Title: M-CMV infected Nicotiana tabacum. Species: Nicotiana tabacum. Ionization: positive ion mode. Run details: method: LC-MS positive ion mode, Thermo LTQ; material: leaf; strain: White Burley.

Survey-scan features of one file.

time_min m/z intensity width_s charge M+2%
0.64 632.1 3.5e4 2 - -
0.64 547.9 3.4e4 2 - -
0.64 926.5 3.3e4 2 - -
0.64 602.0 3.2e4 1 - -
0.64 757.5 3.1e4 1 - -
0.64 974.7 3.0e4 2 1 -
0.64 671.6 3.0e4 4 - -
0.64 144.1 2.9e4 1 - -
0.64 967.4 2.9e4 2 1 -
0.64 886.2 2.6e4 3 - -
0.64 758.5 2.4e4 2 - -
0.64 841.7 2.4e4 2 1 -
0.64 939.6 2.2e4 2 - -
0.64 296.3 2.2e4 1 - -
0.64 673.8 2.1e4 1 - -
0.64 688.7 2.1e4 2 - -
0.64 232.1 2.0e4 3 - -
0.64 720.7 1.9e4 1 - -
0.64 619.7 1.9e4 3 - -
0.64 667.9 1.9e4 2 - -
0.64 733.8 1.9e4 4 - -
0.64 989.4 1.9e4 2 - -
0.64 612.3 1.8e4 5 - -
0.64 685.6 1.7e4 4 - -
0.64 557.3 1.7e4 2 - -
0.64 868.6 1.6e4 2 - -
0.65 187.0 5.9e4 2 - -
0.65 316.3 4.8e4 2 - -
0.65 400.2 4.4e4 1 - -
0.65 792.6 3.8e4 3 - -
0.65 953.9 3.5e4 2 - -
0.65 896.4 3.0e4 3 - -
0.65 918.9 2.9e4 1 1 -
0.65 970.6 2.8e4 2 1 -
0.65 222.0 2.6e4 2 - -
0.65 864.3 2.6e4 3 - -
0.65 931.1 2.5e4 2 - -
0.65 803.8 2.5e4 1 - -
0.65 687.7 2.4e4 2 - -
0.65 911.6 2.4e4 2 - -
0.65 770.9 2.3e4 2 - -
0.65 766.7 2.3e4 3 - -
0.65 345.0 2.2e4 3 - -
0.65 960.5 2.2e4 1 - -
0.65 814.8 2.1e4 2 1 -
0.65 948.4 2.0e4 4 - -
0.65 907.5 2.0e4 3 - -
0.65 811.7 2.0e4 2 - -
0.65 828.8 1.9e4 4 - -
0.65 746.6 1.9e4 3 - -
0.65 916.6 1.9e4 4 - -
0.65 943.0 1.9e4 2 - -
0.65 393.1 1.8e4 3 - -
0.65 896.8 1.8e4 3 - -
0.65 985.0 1.8e4 1 1 -
0.65 915.5 1.7e4 2 - -
0.65 904.5 1.7e4 3 - -
0.65 139.2 1.6e4 2 - -
0.65 266.0 6.9e4 1 - -
0.65 952.9 2.4e4 2 - -
0.65 576.8 2.4e4 5 - -
0.65 883.7 2.3e4 2 - -
0.65 998.9 2.2e4 3 - -
0.65 751.9 2.0e4 3 - -
0.65 809.0 1.8e4 3 - -
0.65 955.6 1.7e4 5 - -
0.65 877.7 1.7e4 3 - -
0.66 945.5 3.8e4 3 - -
0.66 563.5 3.4e4 1 - -
0.66 928.6 3.3e4 2 1 -
0.66 979.8 3.0e4 2 - -
0.66 790.3 2.8e4 3 - -
0.66 865.1 2.7e4 3 - -
0.66 700.6 2.6e4 3 1 -
0.66 623.7 2.0e4 3 - -
0.66 801.4 1.9e4 5 - -
0.66 759.6 1.6e4 2 - -
0.66 319.9 3.4e4 4 - -
0.66 996.9 1.9e4 5 - -
0.66 983.7 1.8e4 2 - -
0.67 321.0 7.0e4 2 1 16
0.67 333.7 6.0e4 2 - -
0.67 277.1 4.1e4 1 - -
0.67 489.3 1.9e4 2 - -
0.68 290.2 4.8e4 1 - -
0.68 251.0 4.7e4 2 - -
0.68 319.6 2.9e4 2 - -
0.68 86.0 2.3e4 2 - -
0.68 308.1 2.1e4 2 - -
0.68 187.2 8.6e4 3 - -
0.68 283.9 6.4e4 2 1 -
0.68 152.1 4.0e4 4 - -
0.68 333.2 3.1e4 3 - -
0.68 355.2 2.5e4 3 - -
0.68 373.2 2.2e4 2 - -
0.69 332.1 8.2e4 2 - -
0.69 265.1 7.6e4 2 - -
0.69 132.1 5.1e4 3 - -
0.69 220.0 3.8e4 4 - -
0.69 338.3 3.4e4 2 - -
